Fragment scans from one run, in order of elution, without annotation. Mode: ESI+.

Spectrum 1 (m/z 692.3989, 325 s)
[102.065, 30]|[124.077, 26]|[133.082, 100]|[134.085, 7]|[146.089, 20]|[155.094, 23]|[175.092, 7]|[177.107, 59]|[199.119, 6]|[221.132, 11]

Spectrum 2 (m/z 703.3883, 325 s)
[133.082, 100]|[134.085, 7]|[144.072, 63]|[155.094, 9]|[166.085, 38]|[177.107, 68]|[188.097, 22]|[210.109, 10]|[221.132, 26]|[265.157, 7]

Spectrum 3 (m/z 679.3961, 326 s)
[124.077, 11]|[133.082, 100]|[144.072, 43]|[155.094, 9]|[166.085, 30]|[175.090, 6]|[177.106, 63]|[188.096, 17]|[210.109, 8]|[221.131, 27]

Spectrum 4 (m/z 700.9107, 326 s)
[102.065, 10]|[124.077, 9]|[133.082, 100]|[144.072, 44]|[155.094, 11]|[166.085, 33]|[177.107, 78]|[188.097, 18]|[210.109, 8]|[221.131, 25]

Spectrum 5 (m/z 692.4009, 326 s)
[102.065, 31]|[124.077, 24]|[133.082, 100]|[134.085, 6]|[146.089, 17]|[155.094, 22]|[168.101, 5]|[175.091, 7]|[177.107, 58]|[221.131, 9]

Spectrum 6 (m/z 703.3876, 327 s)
[102.064, 7]|[133.082, 100]|[134.085, 7]|[144.072, 50]|[155.093, 7]|[166.084, 35]|[177.106, 67]|[188.097, 18]|[210.108, 7]|[221.131, 22]

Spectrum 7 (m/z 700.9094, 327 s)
[102.064, 9]|[124.076, 12]|[133.082, 100]|[144.072, 50]|[146.089, 9]|[155.094, 13]|[166.084, 35]|[177.106, 80]|[188.097, 15]|[221.131, 26]

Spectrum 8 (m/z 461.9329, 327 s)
[102.065, 58]|[111.070, 6]|[115.072, 4]|[124.077, 29]|[133.082, 100]|[134.084, 6]|[146.089, 12]|[155.093, 11]|[175.090, 4]|[177.106, 40]

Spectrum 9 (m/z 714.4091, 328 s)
[102.064, 32]|[124.076, 26]|[133.082, 100]|[134.085, 6]|[146.088, 17]|[155.093, 23]|[175.090, 7]|[177.106, 57]|[199.118, 7]|[221.130, 9]

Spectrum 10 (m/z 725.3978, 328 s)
[133.081, 100]|[134.084, 8]|[144.072, 66]|[155.094, 8]|[166.084, 46]|[177.106, 77]|[188.096, 24]|[210.109, 10]|[221.130, 25]|[265.155, 8]

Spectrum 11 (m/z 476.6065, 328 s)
[102.064, 50]|[111.068, 5]|[124.076, 24]|[131.065, 4]|[133.082, 100]|[134.085, 5]|[146.088, 12]|[155.093, 12]|[177.106, 39]|[180.095, 7]

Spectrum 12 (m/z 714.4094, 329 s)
[102.064, 30]|[124.076, 27]|[131.065, 5]|[133.081, 100]|[134.084, 6]|[146.088, 14]|[155.093, 20]|[175.090, 6]|[177.106, 48]|[221.129, 8]

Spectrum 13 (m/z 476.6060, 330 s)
[102.064, 56]|[111.068, 6]|[124.076, 30]|[131.064, 5]|[133.081, 100]|[134.084, 7]|[146.088, 16]|[155.093, 11]|[177.106, 36]|[180.095, 8]

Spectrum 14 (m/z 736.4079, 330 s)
[102.064, 24]|[124.076, 25]|[133.081, 100]|[146.088, 17]|[155.093, 25]|[168.100, 7]|[175.090, 7]|[177.106, 60]|[199.118, 8]|[221.130, 12]

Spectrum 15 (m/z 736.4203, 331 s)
[102.064, 28]|[124.076, 27]|[133.081, 100]|[134.084, 6]|[146.088, 17]|[155.093, 24]|[175.089, 8]|[177.106, 62]|[199.118, 8]|[221.130, 12]

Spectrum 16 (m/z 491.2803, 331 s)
[102.064, 51]|[111.068, 5]|[124.076, 32]|[131.065, 4]|[133.081, 100]|[134.083, 6]|[146.088, 15]|[155.093, 12]|[177.105, 38]|[178.109, 4]

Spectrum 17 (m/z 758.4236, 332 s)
[102.063, 21]|[124.075, 24]|[133.081, 100]|[146.088, 16]|[155.092, 22]|[175.089, 7]|[177.105, 61]|[199.117, 9]|[221.129, 11]|[755.387, 7]

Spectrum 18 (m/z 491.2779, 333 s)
[102.063, 50]|[111.068, 5]|[124.075, 30]|[131.065, 3]|[133.080, 100]|[134.083, 7]|[146.087, 15]|[155.092, 13]|[175.090, 4]|[177.104, 35]

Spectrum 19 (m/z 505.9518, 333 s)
[102.064, 50]|[111.068, 5]|[124.075, 29]|[133.081, 100]|[134.083, 6]|[146.087, 15]|[155.092, 12]|[175.088, 4]|[177.105, 36]|[178.107, 4]

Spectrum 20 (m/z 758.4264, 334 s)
[102.063, 25]|[124.075, 27]|[131.064, 5]|[133.081, 100]|[134.083, 6]|[146.087, 16]|[155.092, 20]|[175.088, 6]|[177.104, 57]|[221.128, 12]

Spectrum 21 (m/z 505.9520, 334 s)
[102.063, 55]|[111.068, 5]|[124.075, 29]|[131.064, 4]|[133.080, 100]|[134.083, 6]|[146.087, 14]|[155.092, 11]|[177.104, 35]|[221.129, 4]

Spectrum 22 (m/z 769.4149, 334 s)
[133.080, 100]|[144.070, 50]|[155.092, 8]|[166.082, 43]|[175.088, 7]|[177.104, 68]|[178.106, 7]|[188.094, 25]|[210.106, 13]|[221.128, 21]

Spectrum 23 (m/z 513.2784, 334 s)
[102.063, 39]|[124.075, 25]|[133.080, 100]|[144.070, 26]|[146.087, 18]|[155.092, 12]|[177.104, 53]|[221.127, 10]|[437.214, 10]|[481.240, 10]

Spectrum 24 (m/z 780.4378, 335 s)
[102.064, 27]|[124.075, 26]|[133.080, 100]|[134.084, 7]|[146.087, 16]|[155.092, 24]|[175.088, 9]|[177.105, 59]|[199.117, 10]|[221.129, 12]

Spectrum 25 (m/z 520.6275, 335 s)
[102.064, 48]|[111.067, 5]|[117.086, 4]|[124.075, 32]|[133.081, 100]|[134.084, 6]|[146.087, 17]|[155.092, 15]|[177.105, 40]|[221.129, 4]

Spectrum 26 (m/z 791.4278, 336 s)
[133.080, 100]|[144.070, 59]|[155.092, 10]|[166.083, 42]|[175.089, 7]|[177.104, 71]|[188.095, 27]|[210.107, 13]|[221.128, 26]|[232.119, 7]

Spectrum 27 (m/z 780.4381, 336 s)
[102.063, 25]|[124.075, 22]|[133.080, 100]|[134.083, 7]|[146.087, 16]|[155.092, 18]|[175.089, 8]|[177.104, 52]|[199.116, 8]|[221.128, 11]

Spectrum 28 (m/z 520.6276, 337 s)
[102.063, 48]|[111.068, 6]|[124.075, 29]|[131.064, 5]|[133.080, 100]|[134.083, 5]|[146.087, 15]|[155.093, 11]|[177.104, 38]|[221.128, 4]

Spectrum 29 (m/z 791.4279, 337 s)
[102.063, 9]|[133.080, 100]|[134.083, 9]|[144.071, 53]|[155.091, 9]|[166.082, 40]|[177.104, 79]|[188.095, 30]|[210.107, 16]|[221.129, 26]

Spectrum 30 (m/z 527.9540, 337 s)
[102.063, 44]|[124.075, 29]|[133.080, 100]|[144.070, 23]|[146.087, 19]|[155.093, 10]|[166.083, 12]|[177.104, 55]|[221.128, 10]|[525.263, 8]

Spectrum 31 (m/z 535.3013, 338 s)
[102.063, 51]|[111.067, 5]|[124.075, 34]|[131.064, 5]|[133.080, 100]|[134.083, 7]|[146.087, 17]|[155.092, 14]|[177.104, 40]|[221.127, 4]

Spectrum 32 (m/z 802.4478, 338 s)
[102.063, 24]|[124.075, 22]|[131.064, 8]|[133.080, 100]|[146.086, 17]|[155.092, 23]|[175.088, 8]|[177.104, 65]|[199.116, 8]|[221.128, 13]

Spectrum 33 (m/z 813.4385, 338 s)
[133.080, 100]|[144.070, 61]|[155.091, 10]|[166.082, 47]|[177.104, 76]|[188.094, 25]|[210.107, 14]|[221.128, 27]|[232.118, 10]|[265.151, 9]

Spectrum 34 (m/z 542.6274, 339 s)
[102.063, 37]|[124.075, 28]|[133.080, 100]|[144.070, 27]|[146.087, 18]|[155.091, 9]|[166.082, 11]|[177.104, 65]|[221.128, 13]|[481.239, 11]

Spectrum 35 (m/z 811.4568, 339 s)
[133.080, 100]|[144.070, 47]|[155.091, 9]|[166.082, 35]|[175.088, 9]|[177.104, 76]|[188.093, 23]|[210.106, 11]|[221.128, 22]|[232.119, 9]

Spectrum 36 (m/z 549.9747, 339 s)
[102.063, 48]|[111.067, 5]|[124.075, 30]|[131.063, 5]|[133.080, 100]|[134.082, 5]|[146.086, 15]|[155.091, 13]|[177.104, 39]|[221.128, 5]

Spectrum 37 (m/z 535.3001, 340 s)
[102.063, 58]|[111.067, 7]|[124.075, 39]|[133.080, 100]|[134.083, 7]|[146.086, 19]|[155.092, 16]|[175.087, 4]|[177.104, 40]|[221.127, 4]

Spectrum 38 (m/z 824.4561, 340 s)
[102.063, 21]|[124.075, 22]|[131.064, 7]|[133.080, 100]|[146.087, 17]|[155.091, 21]|[175.088, 9]|[177.104, 59]|[199.115, 9]|[221.127, 15]

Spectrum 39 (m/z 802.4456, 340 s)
[102.063, 23]|[124.074, 26]|[133.080, 100]|[134.083, 7]|[146.087, 18]|[155.091, 24]|[175.088, 9]|[177.104, 56]|[199.116, 8]|[221.128, 15]

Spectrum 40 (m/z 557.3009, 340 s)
[102.063, 36]|[124.075, 29]|[133.080, 100]|[144.070, 30]|[146.086, 20]|[155.091, 14]|[166.082, 14]|[177.104, 60]|[221.128, 14]|[393.191, 9]

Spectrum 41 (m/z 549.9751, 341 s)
[102.063, 52]|[111.067, 5]|[124.075, 32]|[133.080, 100]|[134.083, 7]|[146.087, 18]|[155.091, 16]|[175.088, 4]|[177.104, 42]|[221.127, 5]

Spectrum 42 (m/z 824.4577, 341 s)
[102.063, 27]|[124.075, 25]|[133.080, 100]|[146.086, 17]|[155.091, 22]|[168.098, 7]|[175.088, 9]|[177.104, 63]|[199.115, 10]|[221.127, 15]

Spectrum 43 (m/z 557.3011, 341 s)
[102.062, 38]|[124.075, 28]|[133.080, 100]|[144.069, 27]|[146.087, 23]|[155.092, 16]|[166.082, 15]|[177.104, 64]|[221.127, 15]|[393.190, 9]

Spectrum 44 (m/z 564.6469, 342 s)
[102.063, 50]|[124.075, 32]|[131.063, 4]|[133.080, 100]|[134.083, 6]|[146.087, 18]|[155.092, 15]|[175.088, 4]|[177.104, 47]|[221.128, 5]

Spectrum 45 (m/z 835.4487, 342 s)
[133.080, 100]|[134.082, 9]|[144.070, 49]|[166.082, 48]|[177.104, 80]|[180.094, 13]|[188.093, 28]|[210.106, 16]|[221.127, 26]|[232.117, 9]

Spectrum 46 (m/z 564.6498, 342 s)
[102.063, 44]|[124.075, 33]|[131.063, 5]|[133.080, 100]|[134.082, 6]|[146.087, 17]|[155.091, 13]|[177.104, 40]|[178.106, 5]|[221.127, 5]

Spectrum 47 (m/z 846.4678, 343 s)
[102.062, 20]|[124.075, 22]|[133.080, 100]|[134.082, 8]|[146.086, 18]|[155.091, 21]|[175.088, 11]|[177.104, 62]|[199.115, 10]|[221.127, 16]

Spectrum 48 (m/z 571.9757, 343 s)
[102.063, 33]|[124.075, 29]|[133.080, 100]|[144.070, 30]|[146.087, 21]|[155.091, 11]|[166.082, 13]|[177.104, 61]|[221.127, 13]|[393.190, 9]

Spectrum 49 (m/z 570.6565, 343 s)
[102.063, 39]|[124.075, 32]|[133.079, 100]|[144.070, 28]|[146.087, 19]|[155.091, 14]|[166.081, 13]|[177.103, 59]|[221.127, 15]|[481.238, 8]

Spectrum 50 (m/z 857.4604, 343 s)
[133.079, 100]|[144.069, 50]|[166.081, 44]|[175.087, 10]|[177.103, 75]|[188.094, 26]|[210.106, 15]|[221.127, 26]|[232.117, 10]|[265.152, 10]

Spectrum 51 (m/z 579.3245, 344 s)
[102.063, 49]|[111.067, 4]|[124.075, 37]|[131.064, 5]|[133.080, 100]|[134.083, 6]|[146.087, 17]|[155.092, 19]|[177.104, 42]|[221.127, 5]

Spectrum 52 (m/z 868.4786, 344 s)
[102.063, 20]|[124.075, 22]|[133.080, 100]|[146.086, 19]|[155.091, 22]|[175.088, 11]|[177.104, 69]|[199.115, 10]|[221.128, 20]|[865.947, 8]

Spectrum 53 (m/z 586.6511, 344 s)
[102.063, 34]|[124.074, 29]|[133.080, 100]|[144.070, 28]|[146.087, 20]|[155.091, 14]|[166.082, 14]|[177.104, 67]|[221.128, 13]|[393.190, 10]

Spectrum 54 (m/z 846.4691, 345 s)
[102.063, 27]|[124.075, 29]|[131.064, 9]|[133.079, 100]|[146.087, 20]|[155.091, 21]|[175.087, 12]|[177.103, 70]|[199.116, 11]|[221.128, 16]

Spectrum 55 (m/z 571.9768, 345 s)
[102.063, 24]|[124.074, 26]|[133.080, 100]|[144.070, 27]|[146.087, 18]|[155.092, 9]|[166.082, 14]|[177.103, 58]|[221.128, 15]|[393.190, 10]

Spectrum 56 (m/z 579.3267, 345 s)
[102.063, 54]|[111.068, 5]|[124.075, 35]|[131.063, 6]|[133.080, 100]|[134.083, 6]|[146.087, 23]|[155.092, 18]|[177.104, 44]|[221.129, 6]

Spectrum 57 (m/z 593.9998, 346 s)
[102.063, 46]|[124.075, 30]|[131.063, 5]|[133.080, 100]|[134.083, 5]|[146.087, 18]|[155.092, 18]|[175.088, 4]|[177.104, 47]|[221.129, 7]

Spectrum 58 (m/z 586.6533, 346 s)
[102.063, 27]|[124.075, 29]|[133.080, 100]|[144.070, 27]|[146.087, 20]|[155.092, 14]|[166.082, 16]|[177.104, 56]|[221.128, 16]|[393.192, 12]

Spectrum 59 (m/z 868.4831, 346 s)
[102.063, 23]|[124.075, 21]|[131.064, 9]|[133.080, 100]|[146.088, 19]|[155.092, 22]|[175.088, 11]|[177.104, 70]|[199.116, 10]|[221.128, 24]

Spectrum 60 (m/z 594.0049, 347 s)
[102.064, 48]|[111.069, 4]|[124.076, 34]|[131.064, 5]|[133.081, 100]|[134.084, 7]|[146.088, 18]|[155.093, 17]|[177.105, 41]|[221.129, 6]

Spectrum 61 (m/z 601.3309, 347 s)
[102.064, 34]|[124.076, 28]|[133.081, 100]|[144.071, 35]|[146.088, 21]|[166.083, 17]|[168.099, 10]|[177.105, 61]|[221.129, 15]|[393.194, 9]

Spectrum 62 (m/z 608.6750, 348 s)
[102.064, 40]|[124.076, 33]|[133.081, 100]|[134.084, 5]|[144.071, 5]|[146.088, 17]|[155.093, 18]|[175.089, 5]|[177.105, 47]|[221.130, 8]

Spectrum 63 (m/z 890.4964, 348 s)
[102.064, 20]|[124.075, 22]|[133.080, 100]|[146.088, 15]|[155.093, 22]|[175.089, 11]|[177.105, 78]|[199.117, 10]|[221.129, 20]|[887.971, 10]

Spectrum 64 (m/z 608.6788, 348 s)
[102.064, 45]|[111.068, 5]|[124.076, 32]|[133.081, 100]|[134.084, 5]|[146.088, 18]|[155.093, 17]|[175.089, 6]|[177.105, 47]|[221.129, 7]

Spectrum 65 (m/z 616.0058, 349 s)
[102.063, 33]|[124.076, 29]|[133.081, 100]|[144.071, 32]|[146.088, 20]|[155.092, 13]|[166.083, 19]|[177.105, 64]|[188.095, 10]|[221.130, 15]

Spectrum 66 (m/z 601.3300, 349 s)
[102.063, 38]|[124.075, 32]|[133.081, 100]|[144.070, 32]|[146.088, 20]|[155.093, 14]|[166.083, 19]|[168.101, 10]|[177.105, 64]|[221.129, 17]

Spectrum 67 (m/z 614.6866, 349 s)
[102.063, 32]|[124.076, 29]|[133.081, 100]|[144.071, 33]|[146.088, 22]|[155.093, 13]|[166.083, 19]|[168.101, 10]|[177.105, 60]|[221.129, 18]

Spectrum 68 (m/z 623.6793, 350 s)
[102.062, 45]|[124.074, 32]|[133.079, 100]|[134.082, 5]|[144.069, 8]|[146.086, 18]|[155.091, 18]|[175.086, 5]|[177.103, 45]|[221.126, 8]

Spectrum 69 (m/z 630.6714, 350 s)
[102.062, 26]|[124.074, 23]|[133.079, 100]|[144.069, 37]|[146.085, 18]|[155.090, 12]|[166.081, 21]|[177.103, 65]|[188.093, 10]|[221.127, 17]

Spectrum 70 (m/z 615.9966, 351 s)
[102.062, 31]|[124.074, 29]|[133.079, 100]|[144.069, 34]|[146.085, 25]|[155.091, 15]|[166.081, 20]|[177.103, 66]|[188.093, 9]|[221.126, 17]

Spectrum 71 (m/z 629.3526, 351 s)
[102.062, 29]|[124.074, 26]|[133.079, 100]|[144.069, 41]|[146.086, 20]|[155.090, 15]|[166.081, 20]|[177.103, 60]|[221.126, 15]|[437.212, 8]

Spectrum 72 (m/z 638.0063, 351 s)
[102.060, 39]|[124.072, 33]|[133.077, 100]|[134.080, 7]|[144.066, 11]|[146.083, 17]|[155.087, 15]|[166.078, 5]|[177.099, 49]|[221.122, 9]

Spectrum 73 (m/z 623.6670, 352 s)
[102.061, 43]|[124.072, 30]|[133.076, 100]|[134.080, 7]|[144.066, 7]|[146.083, 16]|[155.088, 18]|[177.099, 52]|[221.121, 10]|[621.986, 7]

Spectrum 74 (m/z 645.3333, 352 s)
[102.060, 27]|[124.072, 32]|[133.076, 100]|[144.067, 35]|[146.083, 18]|[155.087, 14]|[166.079, 23]|[177.099, 74]|[188.089, 12]|[221.122, 18]

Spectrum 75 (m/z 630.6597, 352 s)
[102.060, 32]|[124.071, 31]|[133.076, 100]|[144.067, 36]|[146.083, 21]|[155.087, 13]|[166.078, 22]|[177.099, 61]|[221.122, 18]|[393.179, 10]

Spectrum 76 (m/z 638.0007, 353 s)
[102.060, 36]|[124.071, 25]|[133.075, 100]|[144.065, 9]|[146.082, 19]|[155.086, 18]|[166.076, 9]|[168.092, 6]|[177.098, 39]|[221.120, 8]

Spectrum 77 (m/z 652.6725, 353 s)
[102.059, 41]|[124.071, 31]|[133.075, 100]|[134.079, 7]|[144.065, 16]|[146.082, 20]|[155.086, 20]|[166.076, 12]|[177.098, 58]|[221.120, 11]

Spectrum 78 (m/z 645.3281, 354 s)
[102.059, 20]|[124.071, 28]|[133.075, 100]|[144.065, 46]|[146.081, 21]|[155.086, 13]|[166.077, 22]|[168.093, 12]|[177.098, 67]|[221.120, 19]

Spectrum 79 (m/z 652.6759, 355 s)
[102.060, 43]|[124.071, 34]|[133.076, 100]|[134.079, 8]|[144.065, 13]|[146.082, 22]|[155.087, 19]|[166.077, 11]|[177.098, 50]|[221.120, 12]

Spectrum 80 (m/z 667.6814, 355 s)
[102.059, 35]|[124.071, 35]|[133.076, 100]|[144.065, 17]|[146.082, 18]|[155.087, 18]|[166.077, 13]|[177.098, 55]|[188.088, 10]|[221.121, 11]

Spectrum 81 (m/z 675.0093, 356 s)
[102.060, 27]|[124.070, 27]|[133.075, 100]|[144.065, 42]|[146.082, 19]|[166.077, 31]|[177.098, 67]|[188.089, 20]|[221.120, 17]|[672.990, 12]

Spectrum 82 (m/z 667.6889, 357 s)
[102.060, 36]|[124.071, 35]|[133.076, 100]|[144.067, 19]|[146.083, 22]|[155.088, 20]|[166.078, 15]|[177.099, 64]|[188.089, 11]|[221.123, 11]

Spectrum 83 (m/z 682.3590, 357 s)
[102.060, 39]|[124.072, 27]|[133.076, 100]|[144.067, 22]|[146.084, 22]|[155.087, 18]|[166.078, 19]|[177.100, 64]|[188.089, 12]|[221.122, 15]

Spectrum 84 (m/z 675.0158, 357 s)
[102.060, 31]|[124.071, 22]|[133.077, 100]|[144.066, 34]|[146.083, 18]|[155.088, 16]|[166.078, 29]|[177.099, 75]|[188.089, 18]|[221.122, 17]

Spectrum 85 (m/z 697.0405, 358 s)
[102.061, 27]|[124.073, 32]|[133.078, 100]|[144.068, 30]|[146.084, 18]|[155.089, 21]|[166.080, 22]|[177.101, 60]|[188.091, 16]|[221.125, 13]

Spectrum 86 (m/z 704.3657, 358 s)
[102.061, 21]|[124.073, 25]|[133.078, 100]|[144.068, 52]|[146.084, 16]|[155.089, 16]|[166.079, 38]|[177.101, 73]|[188.092, 22]|[221.124, 23]

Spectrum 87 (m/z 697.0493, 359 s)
[102.062, 34]|[124.074, 33]|[133.079, 100]|[144.069, 25]|[146.085, 19]|[155.091, 21]|[166.081, 19]|[177.103, 51]|[188.092, 10]|[221.127, 12]

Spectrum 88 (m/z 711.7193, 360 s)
[102.062, 27]|[124.074, 27]|[133.079, 100]|[144.070, 35]|[146.086, 19]|[155.091, 20]|[166.081, 24]|[177.103, 63]|[188.094, 15]|[221.126, 12]

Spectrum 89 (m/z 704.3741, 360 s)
[102.062, 26]|[124.074, 14]|[133.079, 100]|[144.069, 52]|[146.086, 19]|[155.090, 16]|[166.082, 46]|[177.102, 75]|[188.093, 20]|[221.126, 22]

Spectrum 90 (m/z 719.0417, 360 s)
[102.062, 25]|[124.074, 23]|[133.079, 100]|[144.069, 47]|[146.086, 25]|[166.081, 42]|[177.103, 74]|[188.093, 27]|[221.126, 27]|[719.036, 98]

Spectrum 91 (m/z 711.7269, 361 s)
[102.064, 36]|[124.075, 31]|[133.079, 100]|[144.070, 22]|[146.088, 20]|[155.091, 15]|[166.080, 21]|[177.104, 59]|[188.093, 12]|[221.129, 17]

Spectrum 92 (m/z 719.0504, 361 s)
[102.063, 23]|[124.075, 18]|[133.079, 100]|[144.070, 48]|[146.089, 13]|[166.082, 40]|[177.102, 62]|[188.094, 14]|[210.104, 14]|[221.127, 27]

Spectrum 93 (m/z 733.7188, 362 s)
[124.074, 22]|[133.079, 100]|[144.070, 58]|[155.092, 20]|[166.081, 32]|[177.103, 75]|[188.095, 26]|[221.127, 20]|[265.153, 20]|[733.712, 97]

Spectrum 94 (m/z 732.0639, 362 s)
[102.063, 30]|[124.075, 32]|[133.079, 100]|[144.070, 65]|[146.087, 34]|[155.090, 23]|[166.081, 51]|[177.102, 94]|[188.093, 47]|[221.128, 34]

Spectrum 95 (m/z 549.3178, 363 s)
[102.063, 3]|[133.080, 8]|[177.104, 5]|[299.162, 48]|[300.170, 100]|[301.173, 18]|[424.241, 13]|[425.247, 20]|[426.252, 8]|[549.320, 26]

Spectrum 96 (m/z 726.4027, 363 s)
[102.063, 29]|[124.075, 25]|[133.079, 100]|[144.071, 32]|[146.088, 41]|[155.092, 25]|[166.084, 34]|[168.100, 20]|[177.104, 77]|[221.128, 24]

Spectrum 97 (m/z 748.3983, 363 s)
[133.080, 100]|[144.071, 68]|[146.087, 18]|[166.083, 51]|[177.105, 43]|[180.095, 17]|[188.094, 24]|[210.106, 24]|[221.127, 21]|[748.391, 74]

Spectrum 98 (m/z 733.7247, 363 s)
[102.063, 35]|[133.079, 100]|[144.069, 77]|[155.091, 28]|[166.083, 58]|[177.104, 83]|[188.096, 60]|[210.107, 22]|[221.131, 27]|[607.290, 22]

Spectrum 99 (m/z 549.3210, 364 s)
[133.080, 4]|[177.106, 3]|[299.164, 49]|[300.171, 100]|[301.174, 22]|[302.178, 2]|[424.242, 12]|[425.249, 20]|[426.253, 9]|[549.321, 27]

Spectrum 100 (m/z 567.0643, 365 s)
[102.063, 41]|[124.075, 24]|[133.080, 100]|[134.085, 10]|[144.071, 29]|[146.088, 21]|[166.081, 13]|[168.101, 12]|[177.103, 53]|[221.130, 14]

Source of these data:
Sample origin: Homo sapiens
MS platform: maXis
Study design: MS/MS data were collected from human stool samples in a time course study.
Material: stool
Method: maXis instrument, MS/MS
Title: Human Stool Study from Human Stool
Tags: Human, Time Course, Stool
